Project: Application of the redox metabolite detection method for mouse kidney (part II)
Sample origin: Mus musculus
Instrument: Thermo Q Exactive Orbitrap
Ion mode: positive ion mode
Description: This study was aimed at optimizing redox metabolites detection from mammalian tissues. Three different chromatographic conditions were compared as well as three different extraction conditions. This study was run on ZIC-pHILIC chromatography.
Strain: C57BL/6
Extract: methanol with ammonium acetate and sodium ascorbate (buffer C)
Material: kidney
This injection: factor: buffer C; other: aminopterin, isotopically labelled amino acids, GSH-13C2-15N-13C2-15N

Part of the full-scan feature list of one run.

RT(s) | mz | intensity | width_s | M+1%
420 | 128.107 | 1.1e5 | 87 | -
420 | 214.948 | 9.9e4 | 15 | -
420 | 351.096 | 8.7e4 | 10 | -
420 | 344.229 | 8.2e4 | 22 | -
420 | 277.058 | 8.1e4 | 13 | -
420 | 213.160 | 7.1e4 | 27 | -
421 | 173.056 | 1.0e6 | 25 | -
421 | 274.085 | 7.9e5 | 22 | -
421 | 267.038 | 6.6e5 | 22 | 11
421 | 121.069 | 6.6e5 | 22 | -
421 | 273.049 | 5.4e5 | 25 | -
421 | 354.150 | 4.7e5 | 19 | 13
421 | 149.023 | 3.4e5 | 161 | -
421 | 158.045 | 3.3e5 | 16 | -
421 | 235.092 | 3.1e5 | 19 | -
421 | 304.102 | 3.0e5 | 18 | -
421 | 250.038 | 3.0e5 | 22 | -
421 | 272.089 | 2.7e5 | 15 | -
421 | 352.171 | 2.5e5 | 16 | -
421 | 322.077 | 2.1e5 | 70 | -
421 | 274.068 | 2.1e5 | 16 | -
421 | 103.039 | 1.9e5 | 25 | -
421 | 277.103 | 1.9e5 | 22 | -
421 | 290.134 | 1.7e5 | 15 | -
421 | 126.102 | 1.6e5 | 21 | -
421 | 197.053 | 1.6e5 | 18 | -
421 | 120.090 | 1.5e5 | 19 | -
421 | 456.163 | 1.5e5 | 15 | -
421 | 230.139 | 1.4e5 | 25 | -
421 | 243.170 | 1.2e5 | 18 | -
421 | 291.118 | 1.2e5 | 18 | -
421 | 222.145 | 1.1e5 | 12 | -
421 | 120.070 | 1.1e5 | 15 | -
421 | 152.082 | 1.0e5 | 85 | -
421 | 228.050 | 9.3e4 | 18 | -
421 | 224.039 | 8.7e4 | 25 | -
421 | 374.959 | 7.6e4 | 9 | -
421 | 117.102 | 7.3e4 | 10 | -
423 | 395.097 | 8.0e5 | 15 | 17
423 | 192.074 | 4.8e5 | 16 | -
423 | 125.071 | 2.7e5 | 98 | -
423 | 96.068 | 2.3e5 | 18 | -
423 | 237.196 | 1.2e5 | 92 | -
423 | 85.028 | 1.0e5 | 21 | -
423 | 84.081 | 7.9e4 | 10 | -
423 | 89.107 | 7.2e4 | 68 | -
424 | 318.154 | 1.1e5 | 13 | -
424 | 200.184 | 9.2e4 | 43 | -
424 | 324.191 | 9.1e4 | 12 | -
424 | 196.001 | 8.7e4 | 13 | -
424 | 317.149 | 8.1e4 | 39 | -
424 | 489.398 | 7.9e4 | 61 | -
424 | 157.122 | 7.2e4 | 37 | -
426 | 124.100 | 9.8e5 | 19 | -
426 | 102.055 | 5.6e5 | 12 | -
426 | 269.034 | 2.8e5 | 22 | -
426 | 118.082 | 2.2e5 | 18 | -
426 | 77.091 | 1.7e5 | 16 | -
426 | 172.099 | 1.5e5 | 13 | -
426 | 294.075 | 1.5e5 | 18 | -
426 | 287.160 | 1.5e5 | 16 | -
426 | 73.084 | 1.3e5 | 19 | -
426 | 208.093 | 1.2e5 | 22 | -
426 | 339.176 | 1.1e5 | 18 | -
426 | 162.050 | 1.1e5 | 15 | -
426 | 343.091 | 9.8e4 | 12 | -
426 | 203.139 | 8.5e4 | 13 | -
426 | 294.227 | 8.3e4 | 24 | -
426 | 118.120 | 7.6e4 | 9 | -
426 | 118.092 | 7.4e4 | 12 | -
426 | 294.130 | 7.2e4 | 15 | -
427 | 222.043 | 2.7e5 | 58 | -
427 | 118.083 | 2.2e5 | 13 | -
427 | 332.170 | 2.2e5 | 18 | -
427 | 109.076 | 1.7e5 | 16 | -
427 | 341.155 | 1.6e5 | 33 | -
427 | 221.113 | 1.4e5 | 37 | -
427 | 199.069 | 1.3e5 | 18 | -
427 | 246.061 | 9.2e4 | 30 | -
427 | 186.160 | 8.9e4 | 30 | -
427 | 178.035 | 8.4e4 | 42 | -
429 | 118.091 | 1.9e5 | 13 | -
429 | 230.006 | 7.7e4 | 34 | -
429 | 182.022 | 7.5e4 | 13 | -
430 | 176.092 | 4.1e5 | 22 | -
430 | 147.047 | 1.2e5 | 12 | -
430 | 252.159 | 8.8e4 | 85 | -
430 | 416.373 | 8.0e4 | 41 | -
432 | 322.055 | 1.0e6 | 19 | 8
432 | 288.203 | 6.8e5 | 27 | 12
432 | 227.114 | 6.1e5 | 18 | -
432 | 275.087 | 5.5e5 | 50 | -
432 | 266.076 | 4.4e5 | 15 | -
432 | 205.101 | 3.7e5 | 16 | -
432 | 217.154 | 3.6e5 | 18 | -
432 | 325.124 | 2.3e5 | 15 | -
432 | 309.129 | 2.1e5 | 19 | -
432 | 260.196 | 2.0e5 | 33 | -
432 | 329.041 | 1.8e5 | 18 | -
432 | 384.187 | 1.8e5 | 27 | -
